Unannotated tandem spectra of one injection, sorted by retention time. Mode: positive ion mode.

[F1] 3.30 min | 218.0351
#m/z|相対強度
198.9875|1125
196.0165|1625
195.0221|7376
194.9945|1000
192.9759|1438
192.0183|1813
184.1004|2500
183.9456|875
177.9656|750
177.0080|10000
175.9684|3125
164.0398|1438
161.2003|875
159.9558|1813
159.9292|1000
159.0786|1813
158.9969|9937
158.0112|1501
157.9771|1501
133.9254|1063
128.9847|1625
98.9749|6875
98.9495|1625

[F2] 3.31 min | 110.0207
#m/z|相対強度
99.0157|5845
98.9900|2585
87.0047|10000
86.0114|3147
78.0221|3821
77.9980|3933

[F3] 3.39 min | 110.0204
#m/z|相対強度
99.9497|2646
99.0132|1985
98.0159|1765
96.9989|2354
87.0042|10000
82.9981|2354
78.0014|1765

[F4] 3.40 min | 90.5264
#m/z|相対強度
88.5223|781
88.4953|317
87.5063|3828
87.0038|10000
78.0003|1342

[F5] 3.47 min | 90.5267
#m/z|相対強度
88.0151|1195
87.8848|503
87.0573|1006
87.0051|10000
77.9989|5942

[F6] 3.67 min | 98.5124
#m/z|相対強度
96.9964|4556
96.0140|3544
87.0043|10000
86.0057|2784

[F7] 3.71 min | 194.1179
#m/z|相対強度
194.1190|10000
177.1561|564
171.9866|502
170.0557|1379
167.0224|564
160.0515|1066
154.9852|784
153.9813|1849
153.1004|627
148.9729|1411
148.0067|847
140.9491|1035
139.9629|564
135.0453|1442
132.9595|753
131.0032|690
130.9577|1066
126.0150|470
120.0805|690
98.9851|1160
95.0211|847

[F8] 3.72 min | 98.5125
#m/z|相対強度
97.0056|4853
87.0014|5440
77.9987|10000

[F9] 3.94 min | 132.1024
#m/z|相対強度
132.1035|10000
122.0196|714
120.0257|1597
113.9637|2605
104.0061|1050
91.0240|1681
87.0934|840
86.0946|1471
79.0182|1135

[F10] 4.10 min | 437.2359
#m/z|相対強度
437.2385|10000
428.8413|1145
419.1884|878
408.2351|1107
394.9056|916
388.1899|1335
377.4592|878
366.0092|1183
353.0333|954
346.1753|916
343.0714|992
337.8080|916
333.7914|992
314.9399|840
311.2155|916
278.9005|1298
265.9502|954
260.1099|840
258.9640|840
256.1888|916
210.9693|954
205.9444|1145
204.0053|1069
196.9582|916
191.0506|1335
189.0057|840
158.9302|1335
155.0882|916

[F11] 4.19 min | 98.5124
#m/z|相対強度
96.0355|6837
96.0080|10000
95.0343|4503
87.0004|5169
83.0855|4002
82.9987|6502
78.0006|5836

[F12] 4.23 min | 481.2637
#m/z|相対強度
481.2598|10000
478.3063|486
456.1464|461
444.9128|588
443.3216|793
437.8394|461
437.0144|461
429.8995|461
426.4400|1023
417.1121|767
414.2182|844
408.0108|461
405.3446|665
395.9235|640
394.0049|665
393.0132|921
339.8281|435
318.9112|281
312.1178|767
285.0662|435
266.9754|614
242.9723|818
226.9548|563
212.0721|486
185.0026|511
120.0791|435

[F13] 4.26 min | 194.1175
#m/z|相対強度
194.1186|10000
181.0948|486
175.0391|764
174.9694|2014
173.9777|1180
170.9704|695
153.9640|1007
147.9926|1146
139.0453|1042
135.0445|2605
130.9965|695
130.9666|729

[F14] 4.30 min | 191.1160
#m/z|相対強度
191.1152|10000
173.9581|483
170.0095|534
167.9537|764
165.0071|814
164.1052|1247
164.0317|611
150.9660|712
132.9580|534
131.0859|662
116.0459|967

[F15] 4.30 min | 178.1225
#m/z|相対強度
178.1253|10000
168.0477|1238
164.0576|977
159.0056|1075
157.0555|1205
154.9298|880
153.0093|880
149.0123|1075
140.9957|1302
135.0424|880
129.0496|1597
121.1017|521
118.9479|814
115.0523|880
98.9754|1792
91.0539|1433

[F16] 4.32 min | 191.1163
#m/z|相対強度
191.1160|10000
188.0202|894
180.0629|1210
179.1136|490
176.9641|750
173.9639|922
171.9948|836
168.0173|980
167.9787|461
167.0369|1009
164.1034|922
164.0608|1095
164.0311|1038
163.0240|519
150.0308|634
149.9748|836
149.9377|663
146.0530|807
146.0228|692
142.0491|1009
137.9813|1009
134.0517|1009
131.0020|692
119.0200|951
102.9686|663

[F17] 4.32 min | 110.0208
#m/z|相対強度
110.0188|1693
99.0146|5503
98.0175|1482
95.0129|1693
89.0028|1005
87.0041|10000
77.9986|6245

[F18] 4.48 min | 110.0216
#m/z|相対強度
99.9507|1232
99.0127|3223
98.9734|616
96.0093|2512
89.9374|806
87.0045|10000
80.9905|995
77.9997|1943

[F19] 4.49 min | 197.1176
#m/z|相対強度
197.1190|9683
186.0864|857
179.1034|1555
177.0514|1301
174.0260|571
173.9863|6953
172.9735|540
172.0094|1555
161.1009|698
156.9765|2825
155.9737|10000
151.0494|920
150.9676|603
142.9513|667
132.9618|1968
128.9060|762
123.0802|825
116.9633|635
107.0851|1587
97.9897|508

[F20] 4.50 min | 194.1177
#m/z|相対強度
194.1192|10000
183.0200|453
175.9669|371
175.0251|371
174.9856|495
173.9814|412
171.9927|1134
160.0071|721
153.9760|495
150.9875|536
136.0497|433
135.0466|2166
135.0053|619
134.9266|639
131.0010|247
123.0413|351
121.1037|515
120.0920|660
120.0814|412
113.9641|495

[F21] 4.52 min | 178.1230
#m/z|相対強度
178.1249|10000
165.0075|866
162.9943|1221
161.0927|1102
161.0698|551
159.0059|787
155.0468|1102
149.0114|984
147.0809|787
131.0899|1378
120.0497|1575
119.0458|984
117.0704|866
114.9518|866
98.9748|748
97.1012|866
92.0496|945

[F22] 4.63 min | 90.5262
#m/z|相対強度
88.0234|996
87.0041|10000
79.0212|1226
77.9966|3831

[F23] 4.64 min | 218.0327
#m/z|相対強度
209.0303|6668
195.0210|3667
193.9768|3833
184.9295|3833
184.8413|1833
183.0144|2833
178.9311|2833
177.0153|6336
176.9753|5499
174.9746|3501
158.9997|2500
140.0034|3501
137.9256|2334
125.1338|5000
116.9872|2666
98.9753|10000
96.0221|5333
91.0558|3334
90.9499|5665

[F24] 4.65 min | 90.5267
#m/z|相対強度
88.5293|1827
87.5030|1621
87.0048|10000
79.5169|828
78.0020|1000

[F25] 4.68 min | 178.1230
#m/z|相対強度
178.1246|10000
172.9561|676
160.9792|706
160.0024|765
155.0317|588
137.0101|529
134.0172|706
129.9748|529
103.9720|765
98.9728|1736

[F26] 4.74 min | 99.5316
#m/z|相対強度
96.0080|1326
87.0028|10000
77.9986|2772

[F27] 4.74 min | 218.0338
#m/z|相対強度
201.0062|4082
195.0364|4082
189.1381|5306
178.9484|2245
177.0129|10000
173.9809|3673
158.9975|5714
158.0156|5306
152.9733|4694
149.0074|6531
128.9582|4082
106.0354|6122
88.9448|7347
80.9482|5714

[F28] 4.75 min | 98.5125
#m/z|相対強度
98.5141|10000
96.5398|1460
94.0009|937
88.5060|1049
77.0212|1161

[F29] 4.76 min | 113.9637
#m/z|相対強度
113.9626|10000
110.9746|627
100.9409|1181
82.0053|1365

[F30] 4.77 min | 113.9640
#m/z|相対強度
113.9653|10000
108.9545|920
93.0111|502
90.9499|711
87.0386|1004
74.9390|1381

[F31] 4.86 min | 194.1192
#m/z|相対強度
194.1162|10000
185.9848|735
184.0148|1250
175.0200|1177
174.0306|1030
171.9868|1729
170.9733|588
168.9455|992
162.9020|809
159.0243|845
153.9816|1508
152.9485|956
150.0773|1802
148.0422|1287
146.9940|992
146.0221|2133
143.0004|1177
142.0058|1360
135.0407|1691
133.0050|1103
129.0665|1140
128.9675|698
117.0792|1617
107.0726|845
102.9883|551
100.9865|919
97.9924|1103

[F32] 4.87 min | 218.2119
#m/z|相対強度
218.2110|10000
200.1855|681
191.0280|562
186.9996|977
177.0137|828
174.0658|562
162.9933|740
160.9885|325
158.0113|947
157.0311|1036
122.0726|414
117.0337|947
88.0736|769

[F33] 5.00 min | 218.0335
#m/z|相対強度
200.9968|2433
200.0242|1757
177.0061|3649
176.9705|3649
158.9984|10000
151.1414|4460
145.0440|3109
141.0576|4732
140.0000|3379
139.9829|3379
128.9855|4054
119.0878|4866
115.0536|4054
105.0193|4192

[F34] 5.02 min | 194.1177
#m/z|相対強度
194.1186|10000
178.0168|1039
177.1178|1591
175.0215|714
173.0826|1266
171.9872|1071
171.9626|974
163.0775|357
156.9959|942
153.9812|714
151.9528|714
136.0464|682
135.0442|2661
130.9994|746
130.9529|942
128.9589|714
125.0879|844
121.9627|1299
110.9764|779

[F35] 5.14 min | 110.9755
#m/z|相対強度
99.0137|3022
98.0110|579
87.0050|10000
82.9972|2090
78.0002|3313

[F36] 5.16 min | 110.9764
#m/z|相対強度
102.0406|750
99.9467|1125
98.0144|2375
97.0033|4312
96.0092|5811
90.0072|3125
88.0060|1750
87.0018|10000
77.9974|8999

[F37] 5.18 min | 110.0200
#m/z|相対強度
99.0115|10000
87.0034|5684
83.9938|4319
79.0856|3181
77.9966|5000
77.0021|4546

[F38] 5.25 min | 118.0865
#m/z|相対強度
118.0870|10000
99.9828|1044

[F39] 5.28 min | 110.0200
#m/z|相対強度
107.0143|2600
99.9524|1329
99.0135|10000
97.9914|1561
97.0086|1619
95.0164|1387
89.0087|1561
87.0999|636
87.0304|1387
87.0045|7686
86.9654|1619
77.9991|3296

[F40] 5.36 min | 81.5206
#m/z|相対強度
79.7152|886
79.0172|10000
76.5153|7153

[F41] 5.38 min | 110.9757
#m/z|相対強度
110.9794|1943
108.0124|753
104.9929|1003
99.9498|1505
98.9210|345
97.0229|972
92.0576|878
88.0251|627
88.0042|878
87.0047|10000
82.9967|1505
78.0229|376
77.9994|2037

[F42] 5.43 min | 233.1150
#m/z|相対強度
233.1135|10000
217.0861|344
213.9135|614
207.0202|540
203.0879|786
186.0531|540
179.0768|467
176.9698|565
168.0081|909
161.0596|909
140.0021|712
134.9028|418
130.9882|540

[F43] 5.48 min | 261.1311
#m/z|相対強度
261.1313|10000
257.0353|1053
239.9547|1140
237.0863|746
237.0458|965
237.0241|789
219.0764|1096
219.0334|1096
214.0388|1140
209.0386|877
207.1356|1316
199.1194|1754
196.0180|1140
195.0149|3115
181.0062|570
177.0060|2368
160.9910|702
158.9964|3772
155.9706|877
143.0886|1009
140.0432|1578
139.9996|833
129.9700|1053
123.0790|702
106.9620|702
98.9758|3027

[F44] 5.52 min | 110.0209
#m/z|相対強度
99.0133|7310
96.0093|3655
95.0126|4087
87.0040|10000
76.9949|3547

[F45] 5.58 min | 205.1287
#m/z|相対強度
205.1284|10000
195.0338|1130
190.0890|698
188.1257|897
183.0211|1893
176.0042|366
173.0616|698
163.9699|897
146.0236|665
145.1057|2925
131.9570|598
107.0506|366
103.0227|731
84.0456|1096

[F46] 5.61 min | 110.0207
#m/z|相対強度
99.0151|7578
98.0132|2827
96.0100|3738
95.0132|2827
91.0099|2122
90.9472|2323
89.9931|3132
88.0050|3738
87.0045|10000
78.0014|4949

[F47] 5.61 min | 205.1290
#m/z|相対強度
205.1270|10000
193.0208|1951
189.1087|815
188.1095|390
187.1133|1772
184.9674|674
177.0336|993
177.0092|993
163.9713|709
163.1151|815
157.0125|851
153.0015|993
148.0388|1064
140.0009|851
137.9630|745
135.0055|1170
103.0132|709
102.9688|815
98.9764|851

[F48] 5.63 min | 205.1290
#m/z|相対強度
205.1291|10000
200.9822|980
196.9088|1008
187.1155|4734
180.9754|532
178.1201|588
176.9898|560
169.0474|812
168.7959|392
165.9689|700
165.0078|645
163.9668|476
159.0051|700
150.9813|700
148.0004|784
143.0112|700
138.9700|588
127.0963|1344
126.0536|1261
121.0362|1344
115.0501|784

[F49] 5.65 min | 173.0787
#m/z|相対強度
173.0782|10000
168.0571|804
167.9509|839
158.9952|839
156.0626|699
153.9750|839
152.0820|559
149.9576|629
149.9378|594
143.0860|1538
136.9223|804
136.8551|594
133.9752|874
131.9915|909
130.0201|1364
121.9940|1259
113.9413|734
91.9040|664
88.0743|769

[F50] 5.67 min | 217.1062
#m/z|相対強度
217.1062|10000
207.0734|1458
194.9457|949
194.0259|1187
192.9858|712
182.1616|644
175.9123|542
174.9863|1593
173.9937|949
151.9387|610
134.8898|847
128.9875|1152
128.1132|644
105.0378|779

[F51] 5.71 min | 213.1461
#m/z|相対強度
213.1461|10000
195.1238|1473
189.9813|543
189.0581|905
186.0300|362
184.1392|310
176.0013|491
172.9534|414
167.0596|620
165.0613|388
149.0069|569
143.9951|594
132.9597|646
131.9312|465
129.0512|905
125.9881|336
79.0227|646

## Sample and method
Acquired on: maXis
Run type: blank
Data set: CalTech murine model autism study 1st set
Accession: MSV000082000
